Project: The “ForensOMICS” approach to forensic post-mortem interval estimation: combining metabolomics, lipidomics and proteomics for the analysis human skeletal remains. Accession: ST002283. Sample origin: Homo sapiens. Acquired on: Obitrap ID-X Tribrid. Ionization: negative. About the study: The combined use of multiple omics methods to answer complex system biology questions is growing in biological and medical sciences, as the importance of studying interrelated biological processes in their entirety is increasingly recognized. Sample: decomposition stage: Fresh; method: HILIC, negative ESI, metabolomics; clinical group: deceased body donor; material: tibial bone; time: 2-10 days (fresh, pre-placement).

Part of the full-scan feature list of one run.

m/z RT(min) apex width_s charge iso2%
431.190 2.89 3.6e4 12 - -
753.511 2.89 3.5e4 6 - -
644.401 2.89 3.2e4 4 - -
540.269 2.89 3.1e4 4 - -
1021.714 2.89 3.1e4 6 - -
475.155 2.89 3.1e4 14 - -
655.568 2.89 3.1e4 4 - -
674.448 2.89 3.0e4 7 - -
747.527 2.89 3.0e4 7 - -
521.325 2.89 2.9e4 7 - -
646.424 2.89 2.9e4 4 - -
641.373 2.91 1.2e5 14 - -
744.488 2.91 8.8e4 7 1 -
536.197 2.91 7.8e4 11 1 -
764.575 2.91 5.8e4 9 - -
439.352 2.91 5.5e4 13 - -
880.586 2.91 5.4e4 8 1 -
606.321 2.91 5.2e4 10 - -
742.473 2.91 5.0e4 8 - -
676.389 2.91 4.6e4 8 1 -
406.864 2.91 4.2e4 32 - -
561.301 2.91 4.0e4 9 - -
585.398 2.91 4.0e4 6 - -
628.411 2.91 3.8e4 10 - -
372.274 2.91 3.2e4 11 - -
895.648 2.91 3.2e4 7 - -
689.437 2.91 3.1e4 5 - -
713.439 2.91 3.1e4 8 - -
601.373 2.91 3.1e4 5 - -
800.469 2.91 3.0e4 5 - -
541.371 2.91 3.0e4 11 - -
496.338 2.91 1.3e5 5 1 -
360.266 2.91 9.9e4 5 - -
494.150 2.91 5.5e4 16 1 -
605.403 2.91 5.1e4 6 1 -
716.455 2.91 5.0e4 6 - -
384.873 2.91 4.9e4 19 - -
375.255 2.91 4.6e4 9 - -
599.326 2.91 3.7e4 7 - -
607.323 2.91 3.5e4 10 - -
362.263 2.91 3.4e4 6 - -
567.085 2.91 3.2e4 12 - -
602.396 2.91 3.1e4 10 - -
1038.711 2.91 3.1e4 8 - -
534.282 2.91 3.0e4 10 - -
683.153 2.91 2.9e4 5 - -
905.592 2.91 2.9e4 7 - -
369.157 2.92 1.3e5 27 - -
509.328 2.92 1.1e5 6 - -
396.846 2.92 4.0e4 16 - -
799.464 2.92 3.1e4 5 - -
387.284 2.92 3.1e4 7 - -
739.533 2.92 3.1e4 16 - -
740.457 2.92 2.9e4 12 - -
841.472 2.93 5.4e4 4 - -
477.357 2.93 3.4e4 5 - -
825.479 2.94 9.8e4 6 1 18
479.318 2.94 6.2e4 5 - -
387.201 2.96 5.1e4 5 - -
604.869 2.96 3.5e4 39 - -
730.327 2.98 7.8e4 26 - -
645.128 2.98 5.5e4 5 - -
672.147 2.98 4.5e4 5 1 45
647.125 2.98 4.2e4 5 1 25
522.354 2.98 3.8e4 8 - -
774.375 2.98 3.5e4 20 - -
823.463 2.98 3.2e4 7 - -
403.263 2.99 3.1e4 9 - -
772.374 3.01 1.1e5 27 1 -
646.128 3.01 3.9e4 5 - -
726.384 3.02 5.7e4 26 - -
527.393 3.03 1.0e5 8 1 -
582.375 3.03 6.1e4 6 1 -
467.335 3.03 3.5e4 5 - -
742.440 3.03 2.9e4 4 - -
530.368 3.07 6.5e4 29 1 14
488.321 3.07 3.2e4 23 - -
375.273 3.08 3.0e4 6 - -
532.300 3.09 1.0e5 6 1 -
929.574 3.09 4.7e4 7 1 -
600.287 3.09 4.2e4 5 - -
834.546 3.09 3.7e4 12 - -
401.289 3.10 8.4e4 6 1 -
622.367 3.10 4.4e4 5 - -
791.564 3.10 4.1e4 11 1 -
535.383 3.10 3.6e4 22 - -
449.361 3.10 3.5e4 6 1 -
697.408 3.10 3.4e4 21 - -
580.396 3.10 3.4e4 9 - -
873.605 3.10 3.4e4 17 - -
719.562 3.10 3.4e4 5 - -
391.260 3.11 4.4e4 10 - -
684.337 3.11 3.9e4 26 - -
805.172 3.12 5.3e4 5 1 61
967.566 3.12 3.7e4 5 1 67
655.419 3.13 6.3e4 5 1 -
628.416 3.13 4.9e4 6 1 -
517.298 3.13 4.8e4 23 - -
977.595 3.13 4.4e4 6 1 -
881.170 3.13 3.3e4 5 1 85
1091.571 3.14 3.2e4 4 1 -
727.387 3.15 3.8e4 18 - -
610.825 3.15 3.3e4 22 - -
493.334 3.16 8.2e4 6 1 -
369.299 3.16 3.8e4 5 - -
466.328 3.16 9.1e4 6 - -
445.258 3.16 8.7e4 23 - -
669.492 3.16 3.3e4 6 1 -
537.320 3.18 6.9e4 8 - -
385.294 3.18 5.0e4 5 1 -
560.346 3.21 5.0e4 24 - -
731.329 3.22 4.0e4 26 - -
538.319 3.24 3.0e4 10 - -
559.344 3.24 1.1e5 24 - -
459.344 3.24 4.2e4 10 1 -
442.351 3.25 4.6e4 5 1 -
831.595 3.25 2.9e4 33 1 -
642.411 3.26 3.1e4 5 - -
521.325 3.27 8.2e4 8 1 -
412.121 3.27 7.6e4 21 - -
477.356 3.27 7.0e4 10 - -
635.302 3.27 4.5e4 6 1 -
513.333 3.28 9.9e4 11 1 31
582.878 3.30 4.4e4 26 - -
650.865 3.30 3.3e4 16 - -
607.327 3.31 5.3e4 6 1 -
637.338 3.32 5.6e4 6 1 -
593.476 3.32 4.2e4 13 1 -
655.351 3.32 2.9e4 7 - -
827.495 3.33 1.1e5 4 - -
801.479 3.33 7.9e4 3 1 -
677.431 3.33 6.5e4 6 1 -
843.487 3.33 3.3e4 11 1 -
633.340 3.34 7.0e4 11 - -
520.384 3.34 3.9e4 7 - -
537.199 3.34 3.5e4 9 - -
510.344 3.34 3.5e4 10 - -
730.436 3.35 1.3e5 13 - -
675.387 3.35 9.3e4 12 - -
540.352 3.35 7.3e4 10 1 -
688.389 3.35 6.8e4 10 1 -
642.375 3.35 4.9e4 12 1 -
755.490 3.35 4.1e4 7 - -
716.456 3.35 3.6e4 9 - -
625.259 3.35 3.2e4 11 - -
439.281 3.36 1.0e5 6 1 45
596.390 3.36 7.6e4 6 1 -
726.479 3.36 6.0e4 8 - -
721.485 3.36 4.7e4 6 - -
730.572 3.36 3.6e4 7 1 -
464.833 3.36 3.1e4 9 - -
468.313 3.37 9.1e4 4 1 -
438.287 3.37 6.3e4 7 - -
411.268 3.37 5.6e4 7 - -
397.087 3.37 5.0e4 6 - -
617.181 3.37 4.3e4 5 - -
594.851 3.37 4.3e4 12 - -
549.195 3.37 4.3e4 3 - -
708.470 3.37 3.9e4 9 - -
660.521 3.37 3.3e4 4 - -
694.496 3.37 3.2e4 5 - -
589.516 3.37 3.2e4 5 - -
381.193 3.38 1.4e5 5 1 -
763.642 3.38 1.4e5 5 1 -
592.294 3.38 1.1e5 5 1 -
390.890 3.38 1.0e5 20 - -
458.877 3.38 9.7e4 9 - -
719.482 3.38 9.7e4 7 - -
729.622 3.38 8.2e4 5 - -
526.865 3.38 7.4e4 9 - -
451.175 3.38 6.8e4 5 1 -
431.191 3.38 6.5e4 7 - -
402.161 3.38 6.2e4 5 - -
561.299 3.38 6.0e4 7 1 -
773.485 3.38 6.0e4 9 1 -
558.362 3.38 5.7e4 9 - -
400.907 3.38 5.6e4 11 - -
452.860 3.38 5.3e4 14 - -
422.111 3.38 5.2e4 9 - -
520.848 3.38 5.2e4 47 - -
606.321 3.38 5.0e4 7 - -
618.351 3.38 4.8e4 9 - -
707.470 3.38 4.7e4 6 - -
686.427 3.38 4.6e4 10 - -
474.851 3.38 4.4e4 17 - -
542.839 3.38 4.3e4 13 - -
747.506 3.38 3.9e4 6 - -
732.437 3.38 3.9e4 11 - -
608.319 3.38 3.9e4 8 - -
463.325 3.38 3.8e4 12 - -
845.608 3.38 3.8e4 15 - -
650.456 3.38 3.8e4 5 - -
559.301 3.38 3.8e4 6 1 -
685.168 3.38 3.7e4 6 - -
404.289 3.38 3.4e4 11 - -
452.311 3.38 3.4e4 11 - -
634.342 3.38 3.2e4 9 1 -
707.505 3.38 3.2e4 12 - -
749.480 3.38 3.1e4 5 - -
752.495 3.38 3.1e4 7 - -
620.389 3.38 3.0e4 4 - -
477.340 3.38 3.0e4 6 - -
938.525 3.38 2.9e4 5 - -
733.486 3.38 2.9e4 8 - -
569.334 3.39 1.3e5 9 1 -
702.478 3.39 1.1e5 8 - -
720.487 3.39 9.1e4 6 - -
691.534 3.39 8.9e4 6 1 20
648.368 3.39 8.2e4 9 1 56
742.471 3.39 7.6e4 7 1 -
725.479 3.39 6.9e4 6 - -
433.294 3.39 6.6e4 13 - -
724.462 3.39 6.1e4 9 - -
805.620 3.39 5.7e4 10 1 -
710.485 3.39 5.5e4 8 - -
699.461 3.39 5.4e4 6 1 -
740.601 3.39 5.4e4 6 1 -
536.882 3.39 5.0e4 30 - -
619.385 3.39 4.6e4 7 - -
583.213 3.39 4.5e4 10 1 -
693.492 3.39 4.2e4 6 - -
939.524 3.39 4.0e4 5 - -
484.327 3.39 3.8e4 6 - -
601.375 3.39 3.7e4 9 - -
465.168 3.39 3.5e4 7 - -
757.591 3.39 3.2e4 5 - -
697.443 3.39 3.2e4 6 - -
532.821 3.39 3.1e4 6 - -
1019.698 3.39 3.1e4 12 - -
691.477 3.39 2.9e4 17 - -
499.354 3.40 1.3e5 5 1 29
685.486 3.40 9.9e4 8 1 -
701.477 3.40 9.3e4 9 - -
439.352 3.40 6.5e4 10 - -
600.373 3.40 5.5e4 13 - -
839.621 3.40 5.4e4 8 - -
527.287 3.40 5.2e4 9 1 -
675.457 3.40 5.1e4 7 1 -
715.452 3.40 4.7e4 5 - -
718.471 3.40 4.7e4 7 - -
406.863 3.40 4.5e4 13 - -
735.502 3.40 4.2e4 7 - -
717.467 3.40 4.1e4 9 - -
683.467 3.40 3.6e4 7 1 -
591.353 3.40 3.2e4 5 - -
691.446 3.40 3.1e4 8 - -
751.495 3.40 2.9e4 10 - -
711.502 3.41 1.4e5 12 1 -
511.173 3.41 1.1e5 11 1 20
746.503 3.41 1.0e5 7 - -
772.483 3.41 8.1e4 9 - -
763.573 3.41 5.7e4 12 1 -
676.390 3.41 4.5e4 12 - -
461.361 3.41 4.5e4 6 - -
415.232 3.41 4.4e4 6 - -
687.575 3.41 4.0e4 6 - -
644.380 3.41 3.9e4 11 1 -
987.614 3.41 3.8e4 5 1 -
572.342 3.41 3.7e4 8 - -
586.324 3.41 3.5e4 8 - -
409.203 3.41 3.5e4 5 - -
661.398 3.41 3.4e4 14 - -
698.447 3.41 3.3e4 8 - -
518.391 3.41 3.1e4 5 - -
1037.705 3.41 3.0e4 9 - -
612.389 3.41 2.9e4 10 1 -
728.495 3.42 1.0e5 10 - -
727.496 3.42 9.6e4 13 - -
463.377 3.42 9.5e4 6 1 -
536.197 3.42 6.4e4 12 - -
683.420 3.42 6.2e4 13 - -
744.487 3.42 6.0e4 8 - -
781.505 3.42 6.0e4 7 - -
469.127 3.42 5.2e4 9 - -
684.423 3.42 5.0e4 11 1 -
849.605 3.42 4.9e4 19 1 -
364.278 3.42 4.2e4 5 - -
494.150 3.42 3.9e4 14 - -
599.326 3.42 2.9e4 5 - -
564.388 3.43 1.4e5 6 1 10
362.281 3.43 1.2e5 5 - -
495.366 3.44 1.1e5 17 1 -
517.388 3.44 7.3e4 6 - -
389.300 3.44 3.8e4 5 - -
752.530 3.44 2.9e4 4 - -
593.364 3.45 1.3e5 7 1 -
841.472 3.45 3.9e4 7 1 -
1123.668 3.45 3.8e4 7 1 -
782.508 3.45 3.5e4 11 - -
839.458 3.45 2.9e4 5 - -
541.336 3.46 1.0e5 6 1 -
681.492 3.46 7.0e4 7 - -
613.429 3.46 4.0e4 7 - -
495.331 3.46 3.4e4 10 - -
825.479 3.47 5.8e4 6 1 -
558.326 3.48 3.0e4 8 - -
387.095 3.49 3.3e4 6 - -
655.313 3.50 3.7e4 6 - -
403.262 3.50 1.2e5 6 1 -
719.146 3.51 7.2e4 5 1 76
833.611 3.51 5.6e4 15 1 -
875.621 3.51 4.9e4 11 1 -
746.165 3.52 8.4e4 5 1 44
524.369 3.54 7.3e4 6 - -
541.372 3.56 1.0e5 7 - -
531.343 3.56 6.5e4 5 1 32
792.568 3.56 3.5e4 18 - -
639.445 3.56 3.3e4 9 - -
495.219 3.57 1.3e5 6 1 -
763.461 3.57 6.4e4 3 1 28
655.350 3.57 6.2e4 6 1 -
460.353 3.57 4.1e4 5 - -
471.258 3.57 3.1e4 6 - -
444.222 3.58 9.4e4 5 1 18
466.243 3.58 7.0e4 5 1 -
791.564 3.60 6.4e4 17 - -
859.625 3.60 5.2e4 7 1 -
596.487 3.60 3.7e4 8 1 -
818.551 3.60 3.6e4 8 1 -
747.538 3.63 3.6e4 9 - -
793.579 3.67 6.2e4 15 1 -
820.599 3.67 5.0e4 12 - -
554.394 3.67 4.5e4 7 1 -
915.593 3.68 1.1e5 7 1 21
817.580 3.68 9.3e4 13 1 -
523.362 3.68 4.3e4 7 - -
615.445 3.68 3.5e4 9 1 -
1029.587 3.68 3.1e4 4 1 -
978.590 3.69 1.3e5 5 1 23
637.339 3.69 3.2e4 4 - -
819.595 3.70 9.7e4 13 - -
667.476 3.70 5.4e4 14 1 -
1075.577 3.70 4.4e4 5 1 -
461.361 3.71 1.2e5 6 1 -
656.821 3.71 3.7e4 33 - -
621.344 3.73 4.7e4 6 1 -
821.609 3.74 4.8e4 14 1 -
801.585 3.77 5.4e4 18 - -
402.979 3.77 3.0e4 3 - -
625.150 3.79 3.8e4 19 - -
999.729 3.80 3.5e4 6 1 -
710.484 3.81 4.3e4 17 - -
693.491 3.82 1.3e5 14 1 -
451.341 3.82 1.1e5 6 1 -
505.330 3.82 1.1e5 6 1 -
1025.745 3.82 4.4e4 9 - -
753.548 3.83 5.0e4 18 1 -
459.325 3.83 4.3e4 5 1 -
807.467 3.83 3.5e4 13 1 -
423.325 3.83 3.4e4 5 - -
491.248 3.85 4.1e4 24 - -
539.357 3.86 3.0e4 14 - -
708.466 3.88 3.6e4 25 - -
867.616 3.89 4.4e4 18 - -
452.268 3.91 9.1e4 5 1 68
442.239 3.91 6.6e4 6 1 -
444.236 3.92 7.4e4 5 1 20
835.625 3.92 3.8e4 8 - -
805.453 3.93 4.0e4 14 - -
665.460 3.93 3.5e4 12 - -
696.510 3.97 3.1e4 14 - -
857.595 3.97 2.9e4 10 - -
461.361 4.02 4.5e4 6 1 -
685.339 4.02 3.3e4 17 - -
423.309 4.03 9.1e4 6 1 28
1167.694 4.03 7.8e4 7 1 26
883.609 4.05 3.3e4 19 - -
495.301 4.07 6.2e4 6 1 35
662.837 4.07 3.3e4 33 - -
691.476 4.08 9.8e4 20 1 -
522.320 4.09 3.5e4 7 - -
751.569 4.10 4.5e4 21 - -
447.346 4.10 3.4e4 6 1 -
709.485 4.10 3.2e4 14 - -
794.505 4.11 5.8e4 6 1 -
506.333 4.11 3.9e4 16 - -
749.553 4.12 3.5e4 19 - -
540.352 4.13 2.9e4 8 - -
477.356 4.15 4.4e4 7 1 -
523.362 4.16 3.9e4 8 1 -
675.481 4.17 5.8e4 9 - -
553.329 4.17 3.2e4 31 - -
637.339 4.17 3.2e4 6 1 -
505.330 4.19 1.0e5 16 - -
691.500 4.20 9.7e4 6 1 -
715.533 4.20 3.9e4 15 - -
820.183 4.22 1.1e5 5 1 61
793.165 4.22 8.9e4 5 1 81
495.366 4.22 3.7e4 7 - -
641.461 4.25 1.4e5 10 1 -
796.163 4.25 3.3e4 6 - -
619.307 4.27 4.3e4 11 1 -
778.511 4.27 3.5e4 6 1 -
845.503 4.29 3.6e4 6 1 -
717.516 4.31 1.0e5 6 1 -
828.513 4.31 3.7e4 6 - -
1019.698 4.32 7.3e4 20 1 -
793.580 4.33 8.9e4 17 1 -
778.588 4.33 7.5e4 22 - -
447.254 4.33 3.0e4 5 - -
